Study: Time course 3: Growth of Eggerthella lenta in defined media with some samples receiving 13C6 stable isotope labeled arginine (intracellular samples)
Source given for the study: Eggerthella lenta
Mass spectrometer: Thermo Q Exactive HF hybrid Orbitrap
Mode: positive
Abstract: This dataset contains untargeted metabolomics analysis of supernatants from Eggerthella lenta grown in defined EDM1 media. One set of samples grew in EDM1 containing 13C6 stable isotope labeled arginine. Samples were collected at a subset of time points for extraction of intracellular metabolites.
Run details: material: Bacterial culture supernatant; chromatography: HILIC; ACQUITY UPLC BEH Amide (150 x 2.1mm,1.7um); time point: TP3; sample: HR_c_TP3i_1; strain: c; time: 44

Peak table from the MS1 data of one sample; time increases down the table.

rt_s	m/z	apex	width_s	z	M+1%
268	61.0399	4.5e5	17	-	-
268	183.0300	8.1e4	18	-	-
268	214.0533	8.0e4	3	-	-
268	404.8163	4.9e4	20	-	-
269	214.1476	2.9e5	18	-	-
269	213.9746	4.7e4	19	-	-
269	304.2121	4.3e4	4	-	-
270	196.1595	1.9e5	6	-	-
271	77.0389	5.8e5	2	-	-
271	226.0903	1.8e5	8	-	-
271	214.1438	1.6e5	6	-	-
271	99.0138	6.7e4	16	-	-
271	178.0354	4.5e4	32	-	-
271	218.0912	4.2e4	24	-	-
271	214.1088	3.5e5	3	-	-
271	198.1947	9.1e4	4	-	-
271	276.1809	6.5e4	8	-	-
272	214.0296	2.2e5	6	-	-
272	182.9977	9.7e4	26	-	-
272	290.2692	7.9e4	11	-	-
272	304.9025	6.4e4	34	-	-
272	434.8220	6.3e4	45	-	-
272	182.9682	5.5e4	8	-	-
272	78.0422	5.3e4	13	-	-
272	144.9626	5.2e4	23	-	-
272	131.1626	4.5e4	27	-	-
273	291.8847	1.6e5	35	-	-
273	184.9895	1.2e5	32	-	-
273	214.1188	1.0e5	8	-	-
273	214.0572	9.0e4	4	-	-
274	176.9598	4.0e4	32	-	-
274	77.0389	6.1e5	6	-	-
274	318.1932	1.5e5	12	-	-
274	158.9490	1.4e5	46	-	-
274	431.8242	6.8e4	18	-	-
274	181.1701	6.3e4	18	-	-
274	371.3159	5.0e4	15	-	-
274	248.8628	4.5e4	17	-	-
274	376.2694	4.3e4	2	-	-
274	651.6797	4.1e4	8	-	-
274	115.0949	4.1e4	54	-	-
275	125.0711	3.1e5	66	-	-
275	96.9610	1.7e5	29	-	-
275	364.7979	1.5e5	39	-	-
275	214.9775	8.1e4	8	-	-
275	214.0489	5.7e4	21	-	-
275	319.1853	4.9e4	7	-	-
275	210.1848	4.2e4	16	-	-
275	92.0370	5.3e5	7	-	-
275	182.9949	2.4e5	56	-	-
275	336.3111	4.7e4	4	-	-
275	320.2431	4.2e4	3	-	-
275	182.1538	4.0e4	6	-	-
276	60.0446	5.8e5	72	-	-
276	326.9204	2.8e5	50	-	-
276	196.1782	2.2e5	8	-	-
276	198.1960	9.4e4	7	-	-
276	139.9959	8.7e4	18	-	-
276	182.9412	7.8e4	4	-	-
276	113.0710	7.3e4	8	-	-
276	154.0864	7.3e4	6	-	-
276	127.0868	5.7e4	10	-	-
276	213.9758	4.6e4	8	-	-
276	371.1090	4.4e4	5	-	-
276	184.1337	4.3e4	15	-	-
276	302.3056	4.0e4	4	-	-
276	192.1598	5.3e5	6	-	-
276	130.1592	4.7e5	29	-	-
276	141.9652	2.6e5	33	-	-
276	182.9929	2.5e5	17	-	-
276	196.1804	2.1e5	21	-	-
276	197.1678	1.2e5	14	-	-
276	215.1052	1.1e5	7	-	-
276	160.9696	1.1e5	48	-	-
276	182.9728	1.1e5	21	-	-
276	214.0602	9.4e4	4	-	-
276	183.0008	8.0e4	10	-	-
276	196.1870	7.5e4	7	-	-
276	135.1018	5.7e4	22	-	-
276	168.9198	5.6e4	5	-	-
276	99.9481	5.4e4	26	-	-
276	275.2776	4.8e4	9	-	-
276	141.9466	4.7e4	4	-	-
276	208.1698	4.7e4	14	-	-
276	196.1501	4.5e4	6	-	-
277	327.9187	1.4e5	39	-	-
277	139.9989	1.3e5	46	-	-
277	183.0307	7.5e4	10	-	-
277	197.0013	7.5e4	46	-	-
277	214.1263	7.4e4	13	-	-
277	277.8605	4.9e4	8	-	-
277	201.8655	3.9e4	5	-	-
277	128.9509	3.2e5	58	-	-
277	330.9158	2.7e5	47	-	-
277	137.9877	1.2e5	30	-	-
277	111.9845	7.6e4	16	-	-
277	407.8240	6.7e4	7	-	-
277	99.0137	6.2e4	9	-	-
277	140.9668	5.8e4	4	-	-
277	145.0974	4.9e4	25	-	-
277	137.9985	4.7e4	29	-	-
277	260.1511	4.4e4	6	-	-
277	99.9689	4.3e4	6	-	-
278	182.9757	2.5e5	33	-	-
278	105.0700	2.5e5	4	-	-
278	196.1592	2.4e5	65	-	-
278	274.2743	2.1e5	28	-	-
278	197.1685	1.1e5	16	-	-
278	169.9774	8.5e4	10	-	-
278	405.8244	8.4e4	26	-	-
278	193.1632	5.7e4	6	-	-
278	258.8861	5.3e4	23	-	-
278	438.3792	4.6e4	32	-	-
279	196.1615	2.4e5	7	-	-
279	214.1123	2.2e5	13	-	-
279	183.0039	6.6e4	6	-	-
279	97.9651	6.5e4	8	-	-
279	60.0576	6.2e4	13	-	-
279	316.7973	4.4e4	14	-	-
279	215.1511	4.2e4	18	-	-
281	158.9725	1.7e5	57	-	-
281	332.9115	9.8e4	41	-	-
281	196.1530	8.0e4	4	-	-
281	182.9698	7.7e4	6	-	-
281	143.1181	5.3e4	20	-	-
281	109.0225	4.2e4	5	-	-
281	336.3115	3.9e4	10	-	-
281	394.3528	3.9e4	23	-	-
282	214.0602	8.9e4	3	-	-
282	114.9671	8.7e4	43	-	-
282	505.7496	5.5e4	51	-	-
282	140.9668	7.3e4	4	-	-
282	214.0473	5.3e4	4	-	-
282	355.8769	5.2e4	11	-	-
282	218.0912	5.1e4	17	-	-
282	201.9763	5.0e4	28	-	-
283	264.8733	2.4e5	47	-	-
283	214.0637	1.1e5	36	-	-
283	231.1029	5.2e4	3	-	-
283	432.8229	5.8e4	20	-	-
283	262.1650	5.4e4	3	-	-
284	366.7982	6.6e4	9	-	-
284	362.2543	6.1e4	4	-	-
284	336.8032	4.9e4	32	-	-
284	314.0146	4.8e4	13	-	-
284	71.9722	4.1e4	33	-	-
284	77.0390	6.6e5	14	-	-
284	196.1208	7.2e4	33	-	-
284	155.9744	6.6e4	29	-	-
284	114.9352	4.8e4	8	-	-
284	214.2121	4.4e4	3	-	-
285	246.8624	5.5e5	57	-	-
285	214.0328	3.2e5	10	-	-
285	433.8196	3.1e5	46	-	-
285	198.1769	3.0e5	13	-	-
285	182.1906	2.0e5	21	-	-
285	160.9730	1.5e5	48	-	-
285	307.9001	1.1e5	43	-	-
285	244.8671	1.1e5	42	-	-
285	246.2429	9.8e4	18	-	-
285	99.0137	9.8e4	8	-	-
285	182.9391	6.9e4	28	-	-
285	196.1178	6.4e4	21	-	-
285	651.6802	5.6e4	26	-	-
285	71.9711	5.3e4	48	-	-
285	248.8628	5.2e4	10	-	-
285	343.2121	4.3e4	8	-	-
285	213.9677	4.1e4	7	-	-
285	206.0668	4.1e4	8	-	-
285	224.2008	2.6e5	345	-	-
285	112.9559	2.5e5	32	-	-
285	73.0762	2.1e5	49	-	-
285	89.5068	2.0e5	21	-	-
285	89.9400	1.3e5	42	-	-
285	116.1435	1.3e5	43	-	-
285	181.9932	1.1e5	14	-	-
285	208.1810	7.1e4	22	-	-
285	219.0482	6.6e4	7	-	-
285	419.7752	6.4e4	4	-	-
285	155.1181	5.8e4	40	-	-
285	178.0354	5.4e4	4	-	-
285	404.8164	4.4e4	21	-	-
285	146.0966	4.3e4	10	-	-
285	356.0444	4.3e4	6	-	-
286	285.8938	6.1e5	42	-	-
286	100.9321	3.4e5	58	-	-
286	359.8190	2.8e5	64	-	-
286	329.9187	2.2e5	46	-	-
286	96.9720	2.2e5	43	-	-
286	98.9614	2.0e5	20	-	-
286	218.2120	1.9e5	33	-	-
286	392.7926	1.5e5	41	-	-
286	142.9557	1.4e5	43	-	-
286	538.7233	1.3e5	42	1	23
286	146.0813	1.2e5	55	-	-
286	306.9019	8.0e4	32	-	-
286	78.0422	6.2e4	4	-	-
286	322.2856	6.2e4	13	-	-
286	583.8782	5.0e4	5	-	-
286	99.0554	4.7e4	37	-	-
